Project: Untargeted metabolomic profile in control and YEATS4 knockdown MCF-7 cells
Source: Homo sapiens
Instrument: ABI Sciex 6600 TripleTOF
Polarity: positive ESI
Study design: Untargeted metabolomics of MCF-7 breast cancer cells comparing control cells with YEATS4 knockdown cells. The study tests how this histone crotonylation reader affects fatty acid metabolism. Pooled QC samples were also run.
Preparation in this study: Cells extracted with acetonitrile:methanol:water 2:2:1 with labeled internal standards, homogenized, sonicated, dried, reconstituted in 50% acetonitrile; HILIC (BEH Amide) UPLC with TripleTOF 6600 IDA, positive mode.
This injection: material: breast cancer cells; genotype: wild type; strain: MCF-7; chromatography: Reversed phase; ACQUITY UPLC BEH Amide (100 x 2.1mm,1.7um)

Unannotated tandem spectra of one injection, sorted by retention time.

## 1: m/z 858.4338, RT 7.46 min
65.9778 33
86.1014 100
97.0062 33
136.0801 67
143.0679 33
144.9720 33
148.0543 33
202.2571 33
208.9979 33
213.1283 33
239.1155 67
266.2348 33
839.4350 67
858.4426 100

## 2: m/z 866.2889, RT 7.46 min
115.0257 50
136.0784 50
156.0355 50
163.8157 50
165.2055 50
190.0880 50
204.0940 100
227.2509 50
249.1057 50
269.2080 50
309.1401 50
338.8611 50
470.1273 100
840.3596 100

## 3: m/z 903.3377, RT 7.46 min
51.9317 25
73.9033 25
100.1161 25
115.9121 25
127.9969 25
137.9670 25
167.0713 25
170.8784 25
224.9286 25
291.1492 25
309.1401 100
471.2036 50
858.2450 50
866.4825 50

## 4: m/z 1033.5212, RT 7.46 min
232.1326 12
373.1777 12
389.1954 12
394.3498 12
432.2273 12
446.7606 12
448.2322 12
466.2350 12
469.2440 12
762.2929 25
858.6856 25
903.5143 25
963.4921 25
1033.5090 100

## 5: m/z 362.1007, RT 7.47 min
86.1001 5
129.1139 5
147.0863 5
150.0842 100

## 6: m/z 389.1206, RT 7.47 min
57.0797 3
78.0421 3
81.0451 6
84.0778 3
101.0604 3
111.0439 3
122.0729 60
129.0580 10
150.0894 6
152.0603 100
170.0692 13
256.0990 6
268.0517 16
268.2358 6

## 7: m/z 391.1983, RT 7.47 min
65.0416 13
122.0760 19
123.0562 13
129.0979 13
130.0947 13
147.1136 13
149.0272 100
152.0551 13
154.0493 19
167.0404 13
227.0751 13
262.1482 13
271.2155 13
373.1940 13

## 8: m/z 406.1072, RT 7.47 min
79.0484 25
93.0512 25
117.8829 25
149.0289 50
153.0706 25
172.0340 25
176.8320 25
181.0600 50
184.0811 50
184.7778 25
201.0816 25
331.0779 100
344.9104 50
406.1103 50

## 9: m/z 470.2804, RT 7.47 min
84.0816 100
97.0297 5
110.0686 5
142.0410 5
170.0252 5
179.0516 10
208.0684 22
209.1320 5
238.0800 13
245.0653 8
256.0877 10
386.1184 18
434.1344 13
470.2796 68

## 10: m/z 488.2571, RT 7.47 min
61.9278 20
70.0642 40
84.0842 60
129.1059 40
130.0947 20
147.1153 40
164.0766 20
170.0050 20
208.0664 40
227.1175 40
347.0356 40
355.2044 40
373.2265 100
470.2827 60

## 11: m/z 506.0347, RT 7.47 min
72.0831 17
94.9547 17
97.0325 35
102.0390 17
135.0312 17
136.0653 100
152.0620 69
153.0688 69
267.0586 17
272.9518 17
289.1217 17
303.3068 17
335.3776 17
488.2931 35

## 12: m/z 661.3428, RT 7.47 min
70.0654 20
112.1514 10
123.0593 10
129.0995 10
136.0703 10
173.8434 10
190.0376 10
205.8727 10
247.1089 10
276.0510 10
315.7878 10
386.2234 20
539.0886 30
661.3370 100

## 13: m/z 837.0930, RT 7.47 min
48.9802 9
70.0654 9
96.8678 9
115.0272 9
136.0621 9
184.0354 9
185.8491 9
187.0754 9
208.8842 9
348.0863 100
490.0120 17
661.3550 17
684.0299 17
837.1035 68

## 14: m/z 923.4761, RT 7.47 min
86.0988 67
107.0173 33
159.0802 33
175.8503 33
178.0226 33
189.0489 33
217.2100 33
226.1189 67
242.1283 33
249.1301 33
290.1573 33
348.0784 100
452.2161 67
837.1238 67

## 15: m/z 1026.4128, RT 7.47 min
133.8320 50
136.0834 50
147.8287 50
200.8286 50
247.9978 50
261.1843 50
270.0526 50
314.9368 50
329.2469 50
379.1031 50
830.7480 100
882.4659 100
923.2387 100
923.4949 100

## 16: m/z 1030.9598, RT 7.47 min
47.0116 50
85.1015 50
141.1112 50
156.8159 50
165.9089 50
169.1029 50
254.8007 50
284.1252 50
290.7058 50
384.7058 50
389.1898 50
432.2244 100
727.3882 100
1026.5045 100

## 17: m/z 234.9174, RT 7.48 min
56.0586 9
57.0574 9
74.0314 9
78.0371 9
80.0487 19
81.0236 9
82.0706 19
84.0468 37
85.0509 28
106.0324 19
123.0608 100
124.0622 88
129.1059 28
136.9339 19

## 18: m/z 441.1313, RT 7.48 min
80.0562 12
81.0400 24
98.0624 24
104.1121 12
122.0759 36
123.0608 12
162.0254 36
179.0591 49
208.0683 36
225.0908 36
233.0735 24
273.1259 36
361.0926 100
423.1765 36

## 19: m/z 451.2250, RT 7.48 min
70.0689 50
72.0795 50
129.0659 50
130.0545 100
136.0620 100
137.0704 100
142.9703 50
144.0765 50
148.0457 50
179.0572 100
200.9400 100
248.1350 100
258.1247 100
273.1143 100

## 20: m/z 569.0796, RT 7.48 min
103.9373 9
104.1093 9
136.0620 57
177.0357 27
178.0431 9
206.0421 9
219.8463 9
221.1714 9
348.0783 18
351.6612 18
421.1004 18
422.0960 36
428.0503 100
551.1467 27

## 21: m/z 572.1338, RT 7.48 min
86.0974 14
90.9175 7
91.9577 7
100.9206 7
104.0548 7
135.1668 7
184.0849 20
296.1124 14
330.0863 14
428.0620 20
443.0905 34
528.1609 14
569.3082 14
572.1284 100

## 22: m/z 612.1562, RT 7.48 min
177.0375 66
211.0814 4
231.0503 20
235.0300 4
243.0518 21
245.0674 8
271.0303 5
275.0267 11
306.0885 18
318.0669 10
346.0623 4
421.1033 100
475.1132 29
550.1540 34

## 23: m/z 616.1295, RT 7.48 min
177.0375 45
231.0503 22
235.0279 5
243.0518 18
245.0607 9
275.0267 9
306.0885 10
318.0745 7
421.0976 100
475.1102 31
479.1100 7
550.1408 38
572.1351 9
616.1291 7

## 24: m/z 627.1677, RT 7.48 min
174.9996 50
177.0357 100
192.0811 50
206.0562 50
211.0284 100
220.9646 50
231.0418 100
277.0535 50
288.0591 50
291.1515 50
308.0809 50
312.0428 50
421.1120 100
425.0897 100

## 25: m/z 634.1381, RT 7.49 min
299.0215 3
330.0838 7
443.0786 23
554.1234 8
572.1351 100
634.1298 8

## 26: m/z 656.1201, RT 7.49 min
54.9926 6
109.1181 6
139.1812 6
148.1791 6
169.9079 6
195.0747 6
201.8415 6
231.0183 6
278.0884 12
352.0672 18
443.0786 24
572.1418 100
594.1357 40
634.1156 12

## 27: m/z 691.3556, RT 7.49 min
86.0974 100
89.0936 100
151.8991 100
164.1252 100
170.7901 100
171.9068 100
189.1725 100
198.9647 100
266.1383 100
268.9843 100
287.3226 100
326.1304 100
357.8658 100
358.0839 100

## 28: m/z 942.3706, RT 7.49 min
40.9712 14
70.0642 29
86.0974 14
185.0644 14
282.2072 14
349.8871 14
458.1557 14
469.0672 14
518.5671 14
598.0576 14
603.0859 14
635.2521 29
807.9192 29
942.3687 100

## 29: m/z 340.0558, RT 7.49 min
86.1000 21
98.9872 7
104.1093 7
130.0577 7
131.0533 10
178.9481 10
184.0811 10
185.0816 10
211.0508 7
218.9366 7
236.9428 14
259.0468 7
262.9588 100
322.0293 10

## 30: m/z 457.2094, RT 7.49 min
70.0666 50
108.9919 50
136.0669 50
184.0506 50
185.0873 100
194.1513 50
195.1159 100
211.2550 50
227.1131 50
236.9320 50
239.8526 50
262.9565 100
359.0046 100
360.1638 100

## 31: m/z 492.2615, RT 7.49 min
70.0666 7
79.0359 3
110.0730 7
175.1186 7
184.0849 10
255.1170 7
272.1582 14
289.1717 7
311.9584 7
360.1505 7
372.2144 14
457.2266 7
475.2266 10
492.2635 100

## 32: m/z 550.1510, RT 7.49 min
130.0545 6
136.0440 9
177.0375 100
231.0503 40
235.0300 12
243.0562 35
245.0674 18
275.0267 20
288.0758 7
306.0909 11
318.0745 15
421.1033 77
475.1163 29
550.1507 18

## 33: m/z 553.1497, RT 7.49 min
136.0456 20
177.0394 40
178.0356 20
179.0233 20
184.0849 20
188.1032 20
206.0602 40
235.0257 40
245.0652 40
318.0745 40
333.0676 40
341.2374 40
421.1004 100
475.1224 40

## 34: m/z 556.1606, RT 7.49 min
74.0798 20
94.0271 20
109.9285 20
120.0764 20
140.9092 20
184.0696 40
206.0642 40
211.0324 20
231.0546 40
235.0429 20
236.2446 20
308.0981 40
427.1059 100
556.1631 40

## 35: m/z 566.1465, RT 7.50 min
86.1000 20
95.9901 20
121.8788 20
177.0413 40
191.0813 20
199.0698 20
211.0304 20
243.0540 40
334.0687 40
344.0547 40
437.0909 100
491.1292 60
544.7186 40
566.1404 60

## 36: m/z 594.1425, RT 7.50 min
142.0359 12
177.0413 100
199.0737 12
231.0503 32
243.0518 31
245.0695 18
271.0303 18
275.0244 24
288.0711 12
306.0885 18
318.0619 18
346.0701 12
421.1004 57
475.1285 18

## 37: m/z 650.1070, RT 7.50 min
66.9884 6
107.0914 6
152.0550 6
177.0432 6
187.8431 6
204.8294 6
344.0365 19
346.0623 13
421.1062 13
428.0532 13
459.0766 13
495.0551 13
588.1117 100
632.0859 19

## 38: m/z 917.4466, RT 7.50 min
82.9386 25
86.0974 25
91.0905 25
136.0735 25
139.9433 25
267.0815 25
270.7874 25
353.2046 25
358.0519 25
360.3693 25
494.2112 25
588.1015 100
602.2993 50
770.4120 50

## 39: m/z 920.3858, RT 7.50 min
154.8527 6
169.9042 6
184.0792 6
204.0919 6
248.1305 36
290.0974 13
308.1006 13
361.2769 6
366.1522 6
451.2213 100
613.2650 19
673.2369 44
917.4953 19
920.3795 47

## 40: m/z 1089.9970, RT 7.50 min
70.0454 25
171.9123 25
183.1593 25
184.0849 25
248.1350 25
299.3253 25
342.2480 100
343.2549 50
456.3376 50
524.2955 50
673.2587 50
920.0981 50
920.4178 50
1010.0769 50

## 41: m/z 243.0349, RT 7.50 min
69.0318 33
81.0350 33
81.8798 33
82.0656 33
98.9915 100
116.0333 33
123.0812 33
124.9986 33
127.0464 67
140.0216 33
157.0713 29
158.9049 29
184.0451 33
240.1730 33

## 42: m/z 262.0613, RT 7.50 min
60.0827 5
71.0725 5
86.0988 44
158.9562 8
166.9606 4
184.9747 100
202.9834 7
244.0501 4

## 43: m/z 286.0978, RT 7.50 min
56.0492 9
60.0816 7
71.0772 9
86.0988 67
158.9580 9
166.0702 7
166.9624 7
184.9728 100
202.9914 9
209.0082 64
227.0181 9
244.0457 9
262.0551 7
268.0910 7

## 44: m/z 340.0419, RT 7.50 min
71.0725 6
84.0482 6
86.0975 37
104.1094 9
113.0373 6
131.0454 13
184.0794 13
185.0837 21
193.0350 9
218.9244 9
236.9323 13
262.9545 100
280.9670 9
322.0322 16

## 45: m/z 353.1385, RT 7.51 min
86.0988 16
125.0017 5
184.0775 100

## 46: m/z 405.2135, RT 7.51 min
60.0827 5
69.0329 5
84.0882 5
86.1027 5
97.0298 100
129.1044 9
130.0900 9
147.1154 19
184.0794 26
214.0671 9
231.1083 9
258.1521 9
276.1609 14
387.1992 24

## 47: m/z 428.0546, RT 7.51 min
136.0654 100
348.0839 11

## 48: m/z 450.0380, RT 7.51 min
59.0717 5
92.8765 5
97.0284 22
98.9874 5
119.0148 5
136.0638 81
198.9867 11
200.9402 100
216.9969 31
250.1028 27
296.9670 22
314.9794 16
330.0841 11
348.0892 22

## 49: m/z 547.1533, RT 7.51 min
184.0775 100
200.9482 5

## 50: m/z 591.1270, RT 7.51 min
184.0775 76
244.0479 64
250.1050 21
340.0653 9
342.0326 13
405.9435 9
408.0500 13
416.0606 13
438.0733 13
450.0404 42
456.0769 17
475.1414 9
573.1010 17
591.1257 100

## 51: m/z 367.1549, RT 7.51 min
86.0975 4
104.1094 17
184.0813 100

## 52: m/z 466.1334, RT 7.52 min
86.1014 7
104.1080 14
125.0033 4
142.0343 4
162.0292 5
184.0813 100
206.0604 30
216.0394 13
234.0467 5
319.0681 10
337.0915 6
391.0944 5

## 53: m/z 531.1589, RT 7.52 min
184.0794 100

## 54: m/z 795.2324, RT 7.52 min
184.0775 100

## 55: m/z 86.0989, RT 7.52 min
40.9821 17
42.0223 20
43.0194 17
43.9750 17
45.9967 17
46.9567 17
50.0542 17
53.0579 17
56.0524 100
60.9442 17
62.0474 17
63.0544 17
63.9087 17
71.0749 80

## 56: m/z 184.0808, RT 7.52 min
45.0353 12
60.0827 12
71.0749 28
86.0988 100
98.9874 62
104.1108 6
125.0049 96
166.0684 3

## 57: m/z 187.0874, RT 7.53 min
56.0524 4
60.0827 8
71.0761 25
80.9756 6
86.1001 100
98.9874 54
104.1094 8
125.0049 85
166.0666 3
184.0832 4

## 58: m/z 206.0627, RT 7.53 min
45.9348 4
55.0573 4
71.0749 49
83.0001 7
86.0975 100
98.0514 4
98.9832 4
104.1094 7
108.0828 4
111.0084 11
114.0601 4
132.0626 7
146.9825 18
150.0740 7

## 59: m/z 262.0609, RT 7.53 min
60.0816 4
71.0737 5
86.0988 35
158.9580 6
166.9624 3
184.9728 100
202.9834 5
244.0479 3

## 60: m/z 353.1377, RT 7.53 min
60.0838 4
71.0772 4
86.0988 52
125.0001 5
158.9580 8
166.9606 3
184.0813 100
184.9728 87
202.9894 11
244.0588 3
262.0619 4

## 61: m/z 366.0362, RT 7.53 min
43.0535 10
63.9705 10
69.9232 10
70.0690 10
71.0749 20
86.1014 40
135.0362 20
152.0604 40
153.0690 20
184.0794 100
268.0933 30
288.9570 20
306.9673 40
366.0370 20

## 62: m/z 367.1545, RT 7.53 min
86.0988 5
104.1094 16
184.0794 100

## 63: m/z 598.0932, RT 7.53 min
97.0312 100
184.0813 8
227.0731 4
274.9804 11
292.9916 10
307.0436 10
405.0266 73

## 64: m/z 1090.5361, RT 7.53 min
69.0329 3
97.0298 61
177.0004 3
209.0611 3
227.0731 6
274.9874 14
280.0420 3
292.9916 12
307.0485 8
405.0237 100
955.7609 3
1090.5432 59

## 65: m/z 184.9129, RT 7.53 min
45.0363 7
46.0396 5
60.0827 5
61.0880 6
71.0761 6
72.0796 21
80.9781 4
87.1032 100
98.9874 53
105.1141 11
125.0049 65
126.0094 41
167.0714 5

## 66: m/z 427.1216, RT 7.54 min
61.0858 5
71.0761 5
72.0772 15
86.0975 18
87.1019 64
98.9874 47
125.0033 24
126.0062 30
167.0714 9
244.0479 100
350.0348 24
368.0456 22
409.1125 25
427.1208 7

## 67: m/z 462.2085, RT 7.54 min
72.0796 16
76.0193 16
86.1027 16
147.0541 16
177.0396 31
184.0870 46
197.1078 31
244.0544 100
294.1330 31
341.0301 81
347.1877 46
350.0295 31
409.1096 31
429.1011 31

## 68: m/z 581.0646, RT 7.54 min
97.0312 100
177.0022 4
184.0794 8
227.0731 8
274.9804 6
293.0060 6
307.0559 6
341.0197 4
405.0237 12

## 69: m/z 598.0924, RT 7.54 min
97.0312 100
227.0753 4
274.9828 10
292.9940 7
307.0436 7
405.0266 70

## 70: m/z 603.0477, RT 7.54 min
97.0298 9
329.0279 4
405.0237 13
427.0076 100

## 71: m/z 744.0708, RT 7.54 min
184.0794 3
200.9402 6
296.9646 3
314.9695 3
329.0203 6
346.2091 3
347.0385 5
355.8114 3
427.0076 100
429.0865 3
488.0512 3
567.9985 5
603.0486 29
604.0499 5

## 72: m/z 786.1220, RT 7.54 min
184.0794 100
206.0604 3
530.1076 6
610.0818 11
786.1187 10

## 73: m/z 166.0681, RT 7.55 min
41.0433 12
41.9623 12
58.0662 41
59.0762 27
71.0738 54
77.0386 14
79.0561 14
83.0003 27
84.0020 27
86.0990 100
103.0568 41
112.0074 27
120.0860 41
121.0335 27

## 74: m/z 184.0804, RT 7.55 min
45.0354 13
60.0828 13
71.0750 29
86.0990 84
98.9875 62
104.1110 6
125.0051 100
166.0686 4
184.0816 3

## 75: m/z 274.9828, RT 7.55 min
56.0514 5
60.0828 13
71.0750 29
80.9770 5
86.1003 100
98.9875 83
104.1096 6
125.0035 87
166.0668 4
184.0797 5

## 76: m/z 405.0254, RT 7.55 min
97.0314 100
113.0375 4

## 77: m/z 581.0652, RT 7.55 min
97.0300 100
113.0375 5
177.0025 4
227.0757 12
274.9832 4
292.9969 4
307.0367 7
405.0273 14

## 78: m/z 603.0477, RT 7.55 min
200.9366 3
296.9651 4
329.0310 4
427.0083 100

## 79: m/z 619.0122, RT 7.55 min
216.9062 3
312.9355 8
328.9316 6
330.9508 4
345.0000 6
363.0030 8
399.9691 4
426.9996 30
442.9734 100
460.9860 3
601.0048 3

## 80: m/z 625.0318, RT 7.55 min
46.9616 4
204.0985 9
243.9824 9
300.9892 9
312.9380 9
328.9367 9
351.0037 9
369.0229 29
405.0159 9
442.9646 40
448.9923 100
460.9890 9
619.0261 13
625.0233 22

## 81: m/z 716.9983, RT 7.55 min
70.0691 6
123.0814 6
136.0657 6
142.9556 6
146.1575 6
312.9380 11
362.9949 11
392.9399 11
442.9853 100
460.9739 17
488.9808 11
540.9579 17
600.9945 11
619.0296 79

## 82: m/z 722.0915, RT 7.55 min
44.0505 4
142.0312 100
318.0779 4
405.0301 6
546.0527 37

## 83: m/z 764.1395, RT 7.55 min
184.0797 100

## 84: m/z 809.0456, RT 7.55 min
97.0300 35
184.0816 60
227.0693 5
274.9856 8
292.9945 10
307.0466 15
405.0244 100
485.0049 17
501.0564 5
711.0705 3

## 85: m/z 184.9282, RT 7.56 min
45.0354 7
46.0387 4
60.0828 5
61.0870 6
71.0750 7
72.0785 19
80.9783 3
87.1034 100
98.9889 50
105.1143 5
125.0051 56
126.0080 34
167.0717 4

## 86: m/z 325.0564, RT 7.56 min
60.0850 6
71.0762 8
72.0785 16
80.9757 8
86.0977 26
87.1034 100
97.0314 56
98.9861 85
105.1158 10
125.0035 70
126.0064 54
167.0717 8
184.0778 100
185.0897 10

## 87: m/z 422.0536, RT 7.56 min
97.0314 100

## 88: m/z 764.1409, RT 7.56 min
97.0314 21
184.0816 100

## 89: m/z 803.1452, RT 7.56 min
70.0679 4
134.0340 5
184.0816 100
223.0802 70
405.0273 4
546.0889 4
547.0844 7
626.0602 4
627.0593 9

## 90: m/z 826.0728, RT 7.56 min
97.0314 14
274.9856 6
292.9945 3
307.0466 3
405.0301 94
484.9987 22
501.0595 5
697.0087 4
711.0480 4
809.0483 100

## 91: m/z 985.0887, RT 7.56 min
97.0341 8
130.8913 4
155.8498 4
187.1835 4
304.1819 8
307.0343 8
313.2414 8
405.0244 63
485.0049 17
661.3711 8
711.0593 8
729.0777 17
809.0324 100
927.8628 8
